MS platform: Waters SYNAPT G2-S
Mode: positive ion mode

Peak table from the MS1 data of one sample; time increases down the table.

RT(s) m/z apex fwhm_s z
499 401.341 5.3e2 20 -
499 319.229 3.2e2 23 -
499 428.261 3.2e2 28 -
499 337.202 2.4e2 20 -
503 414.265 2.4e2 20 -
507 263.198 1.7e3 17 -
507 313.161 1.1e3 17 -
507 383.309 5.7e2 24 -
507 193.131 4.2e2 62 -
511 293.208 5.2e2 126 -
519 399.248 1.1e3 37 -
519 281.172 6.0e2 28 -
519 174.090 5.1e2 130 -
519 383.184 3.9e2 24 -
519 306.893 2.6e2 35 -
524 277.214 1.4e3 20 -
524 178.124 3.3e2 28 -
524 304.300 2.2e2 44 -
528 639.378 2.0e3 12 -
528 104.107 1.1e3 33 -
528 311.126 3.7e2 65 -
528 361.239 3.7e2 45 -
528 134.072 3.3e2 50 -
528 244.845 3.3e2 77 -
528 317.119 2.7e2 33 -
528 332.144 2.6e2 40 -
528 157.084 2.1e2 57 -
531 548.850 1.6e3 12 -
531 482.813 1.6e3 12 -
531 207.112 3.2e2 28 -
536 243.122 3.8e2 57 -
539 550.431 1.4e3 28 1
539 291.230 1.3e3 25 -
539 371.277 1.0e3 17 -
539 751.513 7.9e2 21 -
539 346.788 5.7e2 64 -
539 349.233 4.4e2 32 -
539 300.884 3.2e2 72 -
539 514.795 2.9e2 33 -
544 343.222 1.6e3 25 -
544 321.240 1.4e3 20 -
544 216.923 9.6e2 85 -
544 320.863 9.5e2 60 -
544 261.146 3.9e2 212 -
544 308.208 2.8e2 70 -
544 660.799 2.4e2 35 -
548 363.250 1.4e3 28 -
548 125.082 1.2e3 44 -
548 687.546 1.1e3 44 1
548 399.213 9.0e2 28 -
548 315.229 7.8e2 25 -
548 310.204 6.3e2 25 -
548 220.112 6.2e2 93 -
548 414.271 4.2e2 40 -
548 136.048 3.8e2 73 -
548 456.836 3.8e2 64 -
548 388.850 3.6e2 96 -
548 336.838 3.0e2 40 -
548 619.415 2.4e2 24 -
552 261.109 1.5e3 136 -
552 487.359 1.5e3 17 -
552 430.912 1.0e3 84 -
552 305.244 1.0e3 28 -
552 575.409 9.9e2 20 -
552 307.224 8.1e2 32 -
552 420.883 5.3e2 89 -
552 294.938 4.9e2 56 -
552 162.907 3.2e2 28 -
552 106.951 2.7e2 60 -
556 445.293 1.4e3 17 -
556 677.477 1.3e3 25 -
556 374.301 1.2e3 17 -
556 489.319 1.1e3 28 -
556 242.848 5.8e2 73 -
556 185.889 5.4e2 93 -
556 467.807 5.3e2 15 -
556 840.655 5.3e2 76 -
556 133.086 5.0e2 32 -
556 177.113 4.9e2 104 -
556 526.429 4.1e2 25 -
556 292.073 2.9e2 28 -
556 119.088 2.8e2 52 -
560 671.572 1.7e3 32 1
560 252.876 1.4e3 45 -
560 333.276 1.3e3 20 -
560 545.400 1.1e3 15 -
560 518.340 1.0e3 20 -
560 200.863 9.7e2 28 -
560 135.003 9.0e2 61 -
560 622.469 6.0e2 33 -
560 317.134 6.0e2 112 -
560 352.897 5.2e2 72 -
560 242.925 5.2e2 92 -
560 128.954 4.0e2 65 -
560 310.835 3.4e2 85 -
560 634.876 3.3e2 32 -
560 229.155 3.3e2 64 -
560 182.895 3.0e2 49 -
560 152.082 2.9e2 80 -
564 501.375 1.3e3 25 -
564 243.120 8.9e2 145 -
564 201.073 8.8e2 259 -
564 350.254 6.5e2 120 -
564 375.214 5.0e2 59 -
564 245.135 4.4e2 97 -
564 224.029 4.1e2 93 -
564 249.049 4.0e2 56 -
564 566.889 3.8e2 60 -
564 221.115 3.7e2 33 -
564 329.208 3.6e2 25 -
564 345.237 3.5e2 48 -
564 107.967 3.3e2 52 -
564 378.900 3.0e2 71 -
564 217.082 3.0e2 51 -
564 343.174 2.8e2 28 -
564 817.637 2.3e2 48 -
568 179.064 1.7e3 263 -
568 457.349 1.1e3 16 -
568 301.161 1.0e3 242 -
568 788.622 1.0e3 69 -
568 114.066 9.5e2 101 -
568 787.633 9.3e2 36 -
568 175.132 8.1e2 68 -
568 166.084 6.1e2 88 -
568 759.587 5.9e2 51 -
568 319.260 5.9e2 20 -
568 664.517 5.4e2 48 -
568 290.074 5.4e2 52 -
568 327.229 4.8e2 37 -
568 258.279 3.8e2 107 -
568 313.162 3.5e2 100 -
568 279.158 3.5e2 50 -
568 287.146 3.4e2 120 -
568 221.076 3.3e2 32 -
568 277.177 3.3e2 48 -
572 144.102 1.5e3 76 -
572 531.384 1.5e3 41 -
572 427.245 1.3e3 21 -
572 744.616 1.1e3 96 -
572 769.627 1.1e3 59 1
572 241.178 1.0e3 21 -
572 256.262 8.7e2 28 -
572 138.055 6.6e2 81 -
572 230.248 6.2e2 156 -
572 201.110 5.3e2 36 -
572 498.900 4.5e2 45 -
572 235.131 4.2e2 36 -
572 259.095 3.2e2 36 -
572 100.076 2.8e2 21 -
572 277.142 2.2e2 44 -
576 174.128 1.4e3 259 -
576 152.118 5.5e2 68 -
576 249.145 5.2e2 59 -
576 255.120 4.9e2 97 -
576 132.078 4.5e2 36 -
576 178.123 4.5e2 56 -
576 268.849 3.7e2 40 -
576 335.256 3.6e2 33 -
576 751.653 3.2e2 23 -
581 745.634 1.4e3 36 -
581 282.222 1.3e3 28 -
581 257.136 1.3e3 259 -
581 792.696 6.9e2 44 -
581 215.089 6.9e2 263 -
581 302.078 4.6e2 124 -
581 265.141 4.6e2 77 -
581 304.299 4.5e2 75 -
581 847.659 4.4e2 44 -
581 157.084 4.1e2 61 -
581 785.604 3.4e2 20 -
581 207.098 3.4e2 87 -
581 130.160 3.3e2 33 -
581 229.104 3.3e2 45 -
581 839.708 3.0e2 56 -
581 761.594 3.0e2 76 -
581 786.661 2.2e2 36 -
584 362.926 1.2e3 81 -
584 271.188 8.2e2 95 -
584 481.314 8.0e2 23 -
584 383.276 7.2e2 12 -
584 233.078 6.1e2 51 -
584 227.126 5.7e2 39 -
584 329.192 5.4e2 111 -
584 308.206 3.9e2 72 -
584 764.673 3.5e2 24 -
584 610.182 3.2e2 72 -
588 250.178 1.4e3 15 -
588 261.131 1.2e3 219 -
588 315.178 9.8e2 254 -
588 362.303 9.4e2 12 -
588 828.673 5.3e2 48 -
588 809.657 5.2e2 48 1
588 739.659 3.8e2 36 -
588 290.075 3.4e2 90 -
588 133.077 3.0e2 72 -
588 263.162 2.7e2 64 -
588 361.146 2.7e2 131 -
588 124.075 2.3e2 39 -
592 799.669 1.3e3 151 1
592 185.115 8.9e2 40 -
